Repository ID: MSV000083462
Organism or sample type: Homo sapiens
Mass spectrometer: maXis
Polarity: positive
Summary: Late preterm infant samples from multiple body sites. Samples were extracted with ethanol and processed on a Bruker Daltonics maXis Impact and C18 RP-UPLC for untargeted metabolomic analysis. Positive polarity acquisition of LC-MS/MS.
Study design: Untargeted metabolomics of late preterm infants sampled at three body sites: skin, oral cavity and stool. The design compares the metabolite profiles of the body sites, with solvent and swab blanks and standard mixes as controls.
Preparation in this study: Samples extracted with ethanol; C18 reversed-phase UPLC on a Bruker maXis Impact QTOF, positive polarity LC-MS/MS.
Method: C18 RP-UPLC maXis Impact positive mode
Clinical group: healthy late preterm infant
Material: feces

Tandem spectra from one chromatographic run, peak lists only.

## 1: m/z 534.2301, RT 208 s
TALL (>25%): 126.024 145.104 157.104 159.120 186.062 253.200 279.216 297.227
MEDIUM (5-25%): 107.087 133.105 147.119 171.121 173.135 183.120 185.136 199.151 209.136 211.153 223.152 254.203 280.220 335.243 351.170 353.253 377.184 400.242 460.260 478.272

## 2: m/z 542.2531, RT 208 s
TALL (>25%): 209.136 227.147 253.165 333.228 335.243 351.239 353.254 398.278 410.278 416.287 426.272 428.288
MEDIUM (5-25%): 158.085 185.136 199.151 211.151 229.162 235.153 317.233 321.228 323.244 334.233 336.247 339.240 352.242 408.261 414.271 446.297

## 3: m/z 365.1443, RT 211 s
TALL (>25%): 365.145
MEDIUM (5-25%): 105.037 119.090 125.102 130.043 139.114 147.042 211.099 215.024 227.068 243.106 245.077 253.169 263.088 271.097 285.068 349.168 349.204 362.201 363.193

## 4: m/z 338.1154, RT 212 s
TALL (>25%): 73.030 89.062 121.104 133.088 135.119 161.139 321.184 338.114
MEDIUM (5-25%): 93.071 102.074 105.037 119.086 123.048 124.081 137.099 141.076 147.085 159.119 163.114 166.090 177.113 181.126 191.111 193.138 207.103 245.138 319.167 336.192

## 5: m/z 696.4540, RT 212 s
TALL (>25%): 89.062 133.089 177.116
MEDIUM (5-25%): 87.046 134.092 175.100 221.142 679.426 680.429 696.454
SHORT (<5%): 90.066 131.072 178.119 265.169 297.230 309.196 315.237 333.249 549.171

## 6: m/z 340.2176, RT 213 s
TALL (>25%): 73.031 89.062 105.036 133.089 163.079
MEDIUM (5-25%): 80.057 81.072 87.048 102.070 111.076 121.105 123.083 124.086 131.089 139.078 142.053 147.047 149.096 151.076 162.069 164.072 177.118 181.052 189.095 263.091 338.117 338.176 338.216

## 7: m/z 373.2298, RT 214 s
TALL (>25%): 109.103 133.104 135.120 137.099 151.151 175.152 193.163 211.173
MEDIUM (5-25%): 85.030 95.088 107.088 109.067 110.107 119.088 121.104 123.083 123.119 136.123 138.104 139.114 149.063 149.136 151.116 153.130 165.168 176.155 194.165 212.177

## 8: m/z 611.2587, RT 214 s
TALL (>25%): 222.062 248.079 450.221 575.236 576.241
MEDIUM (5-25%): 126.025 147.118 189.130 223.070 272.079 274.095 314.147 378.199 404.215 422.225 423.228 440.236 451.224 468.233 488.260 503.214 529.229 547.243 577.237 588.266 593.247 595.265 611.262

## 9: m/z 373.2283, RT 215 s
TALL (>25%): 109.103 135.119 137.099 151.151 175.151 193.163 211.173
MEDIUM (5-25%): 89.062 95.088 107.088 109.067 110.107 119.087 121.103 123.083 123.120 133.103 136.123 149.063 149.135 151.115 153.130 165.167 176.155 194.166 212.177
SHORT (<5%): 139.116 177.115

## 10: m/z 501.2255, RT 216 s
TALL (>25%): 145.104 197.136 199.152 209.137 303.217 321.228 322.233 339.238 349.223 367.235 501.221
MEDIUM (5-25%): 107.087 131.088 133.105 143.089 147.119 157.103 159.121 183.120 185.137 195.122 211.153 221.135 227.144 249.170 331.212 368.237 385.244

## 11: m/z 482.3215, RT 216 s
TALL (>25%): 107.052 133.067 187.115 335.244 410.278
MEDIUM (5-25%): 108.054 131.089 145.104 147.084 149.063 157.105 158.085 159.120 161.100 188.118 197.137 199.151 209.138 223.153 225.169 227.147 255.180 281.159 317.234 336.248 353.255 411.283 428.287

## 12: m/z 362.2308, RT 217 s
TALL (>25%): 73.031 89.062 105.036 133.088 163.079 255.120 273.129 283.113 301.124
MEDIUM (5-25%): 80.056 102.070 107.051 109.068 123.083 124.083 146.098 177.117 199.125 200.100 213.105 227.123 229.103 241.102 256.122 274.132 284.115 302.127 333.145

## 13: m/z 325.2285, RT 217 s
TALL (>25%): 89.062 133.090 193.137 307.209 308.208
MEDIUM (5-25%): 87.083 105.075 107.074 109.102 110.075 119.087 123.081 131.089 131.109 153.096 159.120 165.143 181.987 185.136 205.127 211.151 257.111 261.156 279.210 288.202 306.215 323.155 323.196

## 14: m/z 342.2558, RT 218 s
TALL (>25%): 89.062 105.036 133.088 163.079
MEDIUM (5-25%): 81.072 83.055 87.082 99.046 106.039 129.073 131.109 145.105 154.127 159.082 164.082 175.139 177.114 181.052 283.184 325.231 340.242
SHORT (<5%): 91.059 93.073 121.068 152.044 165.092 249.157 321.220

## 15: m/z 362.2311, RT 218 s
TALL (>25%): 255.118 273.129 283.114 301.124
MEDIUM (5-25%): 105.036 163.080 185.112 199.091 199.127 200.099 213.107 214.112 227.123 228.095 241.101 256.120 271.113 274.135 284.117 302.127 333.154
SHORT (<5%): 89.062 152.075 201.105 228.125 245.134 260.122 315.143

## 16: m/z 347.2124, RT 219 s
TALL (>25%): 347.213
MEDIUM (5-25%): 95.053 109.104 123.084 125.063 125.099 133.103 141.095 145.105 286.185 304.196 330.210

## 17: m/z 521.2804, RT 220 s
TALL (>25%): 337.112 503.267 521.281
MEDIUM (5-25%): 93.071 107.087 109.104 119.088 121.102 123.084 133.103 137.100 143.090 145.105 147.085 147.119 153.093 159.120 171.120 173.100 185.135 205.125 210.060 221.153 338.118 504.277 518.378 519.293 519.392

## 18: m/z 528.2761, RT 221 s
TALL (>25%): 126.026 331.215 349.226 351.240
MEDIUM (5-25%): 135.083 145.105 157.105 159.121 185.137 197.139 199.152 208.068 209.138 215.149 223.153 227.148 241.164 259.175 321.229 332.219 333.229 335.248 367.238 369.255 474.243 476.255 478.273 510.263

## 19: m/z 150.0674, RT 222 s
TALL (>25%): 95.052 105.038
MEDIUM (5-25%): 77.042 106.041

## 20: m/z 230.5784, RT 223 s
TALL (>25%): 105.037 149.064 197.017 215.029
MEDIUM (5-25%): 77.041 95.052 106.040 150.067 160.996 163.033 179.007
SHORT (<5%): 117.004 180.009 181.044 198.021 216.031

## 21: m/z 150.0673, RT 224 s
TALL (>25%): 95.052 105.038
MEDIUM (5-25%): 77.042 106.041

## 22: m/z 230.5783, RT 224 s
TALL (>25%): 105.037 149.064 179.006 197.018 215.029
MEDIUM (5-25%): 77.041 95.052 106.041 150.068 160.996 163.033 216.031
SHORT (<5%): 100.993 119.005 137.016 145.022 181.042 198.021

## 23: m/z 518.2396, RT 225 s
TALL (>25%): 281.234
MEDIUM (5-25%): 95.088 105.073 107.089 121.105 122.031 133.105 145.106 147.121 149.137 157.106 159.121 161.137 171.122 173.137 175.153 185.138 187.152 199.154 209.160 213.170 255.218 282.238 283.247 313.209 379.205 381.220 500.229

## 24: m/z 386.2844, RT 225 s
TALL (>25%): 89.063 133.089
MEDIUM (5-25%): 87.082 90.064 95.088 105.036 107.074 125.099 131.110 134.093 137.059 145.103 147.123 149.063 149.099 159.123 173.098 175.137 177.121 179.005 197.018 215.027 247.095 267.057 282.089 285.069 369.260
SHORT (<5%): 223.175

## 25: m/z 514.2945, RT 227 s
TALL (>25%): 126.025 133.104 145.104 191.147 199.152 243.143 245.159 307.248 325.259 335.245 353.255 354.259 371.265 478.271 496.285
MEDIUM (5-25%): 107.089 137.099 147.120 149.136 161.136 197.137 208.069 211.153 213.167 308.251 326.264 460.261 497.286

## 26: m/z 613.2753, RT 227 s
TALL (>25%): 613.274
MEDIUM (5-25%): 222.063 452.236 470.246 488.257 489.261 595.265 596.267
SHORT (<5%): 126.025 158.030 164.055 208.068 223.065 281.197 335.243 353.255 406.221 444.271 460.260 471.248 478.275 490.255 551.275 569.282 577.255 578.254 597.267 611.349

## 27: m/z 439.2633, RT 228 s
TALL (>25%): 89.063 233.085 299.207
MEDIUM (5-25%): 121.104 124.083 133.090 135.083 137.100 144.082 145.103 147.122 159.119 171.121 173.134 177.117 180.104 189.092 195.114 221.146 223.155 227.134 231.105 300.206 333.228 334.232 351.238 437.190 437.254

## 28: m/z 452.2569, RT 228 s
TALL (>25%): 157.104 159.120 211.151 277.200 295.212 327.184 355.271 435.228
MEDIUM (5-25%): 122.030 145.104 147.120 171.120 183.122 197.135 209.136 213.168 215.184 225.167 235.153 251.184 253.166 253.202 293.197 296.215 313.225 328.186 345.197 450.255

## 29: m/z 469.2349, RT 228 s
TALL (>25%): 145.104 335.244 341.254 351.240 353.255 354.258 355.271 371.267
MEDIUM (5-25%): 121.104 131.088 133.104 147.120 149.100 157.104 159.120 171.120 183.120 185.135 199.152 211.151 213.169 227.147 247.173 333.228 337.261 356.275 369.250 373.280

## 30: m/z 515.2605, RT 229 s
TALL (>25%): 127.041 133.104 137.099 149.135 165.131 191.147 209.158 307.249 325.259 353.256
MEDIUM (5-25%): 103.042 107.088 121.103 126.024 135.083 145.052 145.104 147.121 151.115 159.120 173.136 199.151 243.145 245.158 335.246 371.267 478.271 496.282
